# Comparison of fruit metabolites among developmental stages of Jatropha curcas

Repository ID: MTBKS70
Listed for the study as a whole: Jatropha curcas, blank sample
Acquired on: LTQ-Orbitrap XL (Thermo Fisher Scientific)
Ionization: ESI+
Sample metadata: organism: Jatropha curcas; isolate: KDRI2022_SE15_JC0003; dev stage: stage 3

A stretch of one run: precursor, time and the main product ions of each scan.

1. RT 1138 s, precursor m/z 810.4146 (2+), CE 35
BEGIN PEAKS
    308.1892=30
    666.0801=126
    667.0321=35
    671.3226=23
    680.0480=539
    681.1224=112
    722.2791=72
    723.0264=110
    727.6263=34
    728.5071=24
    736.5920=1000
    737.5939=147
    787.7596=80
    788.6453=111
    793.1450=75
    794.0311=28
    801.7085=128
    802.4723=26
    994.4069=47
    995.3091=26
    1065.4075=90
    1066.4121=37
    1164.5164=198
    1165.4846=125
    1166.5620=36
    1221.4750=72
    1222.4619=56
    1223.4268=32
END PEAKS

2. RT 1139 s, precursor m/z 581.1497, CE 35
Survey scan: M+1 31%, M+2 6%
BEGIN PEAKS
    425.0703=20
    443.0976=137
    444.1255=32
    461.1277=87
    462.1399=15
    473.1022=66
    474.1025=16
    485.1240=40
    486.2159=10
    491.1653=17
    497.1470=60
    498.1127=18
    515.0933=147
    516.0735=52
    527.0659=144
    528.1109=51
    545.0700=292
    546.0978=81
    563.0634=1000
    564.0960=237
    565.0787=39
END PEAKS

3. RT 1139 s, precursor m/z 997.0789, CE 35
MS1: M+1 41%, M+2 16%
BEGIN PEAKS
    303.0789=125
    311.1180=84
    313.1029=78
    319.0899=50
    337.0648=221
    339.0872=169
    367.0286=80
    383.0442=102
    385.0872=60
    395.1049=44
    397.1378=41
    411.0596=125
    413.2284=63
    422.9843=84
    438.9967=217
    441.0262=99
    445.2005=47
    459.0490=115
    463.0420=215
    467.0043=130
    480.9950=51
    485.0382=141
    491.0161=445
    499.0559=190
    516.9489=1000
    642.9177=125
    782.9993=40
    978.9011=134
END PEAKS

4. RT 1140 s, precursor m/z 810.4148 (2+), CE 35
BEGIN PEAKS
    308.1690=40
    456.1907=36
    665.8013=101
    666.5363=143
    679.8347=471
    680.5557=437
    681.4377=51
    722.6276=200
    723.4708=55
    727.5930=48
    736.2888=918
    737.0375=1000
    738.0100=63
    787.8323=166
    788.4658=177
    792.7610=37
    793.5955=94
    801.8453=235
    994.3676=64
    995.3604=34
    1065.4385=137
    1066.4637=74
    1164.4862=277
    1165.4089=188
    1166.4615=85
    1221.4810=126
    1222.4755=88
    1223.5237=34
END PEAKS

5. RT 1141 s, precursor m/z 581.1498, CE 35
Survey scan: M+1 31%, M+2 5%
BEGIN PEAKS
    426.2012=58
    443.0884=62
    444.1144=345
    461.0920=14
    462.1663=75
    473.5288=17
    474.2819=42
    486.2170=28
    492.2010=37
    498.0484=158
    510.3531=16
    516.0020=215
    528.1891=434
    546.0896=621
    564.0530=1000
END PEAKS

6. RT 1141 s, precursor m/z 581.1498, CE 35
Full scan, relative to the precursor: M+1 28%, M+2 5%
BEGIN PEAKS
    425.0987=59
    426.1784=17
    443.0886=408
    444.1342=85
    461.0675=88
    462.1683=12
    473.0793=43
    474.1475=13
    485.3439=19
    491.1838=44
    492.2134=11
    497.1294=118
    498.1697=39
    509.1406=11
    515.0725=183
    516.0826=52
    527.0980=387
    528.2036=111
    545.0571=603
    546.1659=133
    563.0508=1000
    564.0838=203
END PEAKS

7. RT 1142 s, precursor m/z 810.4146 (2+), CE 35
BEGIN PEAKS
    308.1888=23
    438.9798=20
    456.2213=26
    538.1628=19
    666.0880=131
    667.0002=26
    680.0643=432
    681.0486=88
    681.9912=16
    722.6993=102
    723.5915=28
    728.0567=40
    736.5926=1000
    737.6025=152
    788.2139=161
    793.5263=55
    801.3777=29
    801.9995=130
    994.3776=44
    995.3900=27
    1065.4906=70
    1066.4615=46
    1164.5090=193
    1165.4778=108
    1166.4979=35
    1221.5544=81
    1222.5646=48
    1223.5861=22
END PEAKS

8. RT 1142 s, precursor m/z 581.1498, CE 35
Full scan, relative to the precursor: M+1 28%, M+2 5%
BEGIN PEAKS
    425.4033=39
    426.1219=64
    443.0743=75
    444.1655=430
    461.3597=19
    462.2097=64
    474.0892=33
    486.3026=17
    492.1672=46
    497.9914=170
    510.1440=13
    515.6627=63
    516.2698=184
    528.1025=476
    546.0283=688
    564.0353=1000
END PEAKS

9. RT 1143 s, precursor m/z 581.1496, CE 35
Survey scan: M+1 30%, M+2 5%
BEGIN PEAKS
    425.1092=81
    426.2714=22
    443.1200=455
    444.0740=104
    461.0596=73
    462.0445=18
    473.0922=39
    485.1447=22
    491.0706=44
    492.1715=11
    497.1349=131
    498.1830=43
    509.1855=14
    515.1216=187
    516.1810=52
    527.0699=407
    528.1557=132
    545.0750=653
    546.0914=152
    563.0407=1000
    564.0706=207
END PEAKS

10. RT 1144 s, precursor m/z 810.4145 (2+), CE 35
BEGIN PEAKS
    308.2074=41
    666.0654=181
    667.0664=38
    679.8254=351
    680.5027=423
    681.4450=45
    722.3381=87
    723.0560=135
    727.7534=51
    736.4611=1000
    737.0834=658
    738.0590=63
    787.8071=104
    788.5689=124
    792.8684=40
    793.4971=81
    801.7501=199
    802.5734=32
    994.3499=55
    995.4012=32
    1065.4077=125
    1066.4656=65
    1136.5687=31
    1164.4580=286
    1165.4758=161
    1166.4778=48
    1221.5083=131
    1222.5046=71
END PEAKS

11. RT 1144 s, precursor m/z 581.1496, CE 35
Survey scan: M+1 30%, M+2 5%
BEGIN PEAKS
    396.1246=12
    425.1522=20
    426.2324=78
    443.0706=96
    444.1090=441
    461.0922=14
    462.1182=54
    474.1995=40
    486.0381=13
    492.2194=45
    498.0629=151
    510.1874=18
    515.2503=21
    516.1711=207
    528.1207=495
    546.1383=769
    564.0818=1000
END PEAKS

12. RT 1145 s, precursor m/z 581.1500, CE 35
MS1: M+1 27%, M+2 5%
BEGIN PEAKS
    425.1281=74
    426.2304=15
    443.1315=462
    444.0797=112
    461.1120=70
    462.2123=17
    473.1128=43
    474.0924=12
    485.1185=21
    491.0983=56
    492.2700=13
    497.1640=127
    498.2105=43
    509.0610=16
    515.1225=200
    516.1829=52
    527.0999=425
    528.0922=121
    545.0692=660
    546.1641=137
    548.8027=11
    563.0394=1000
    564.0610=200
END PEAKS
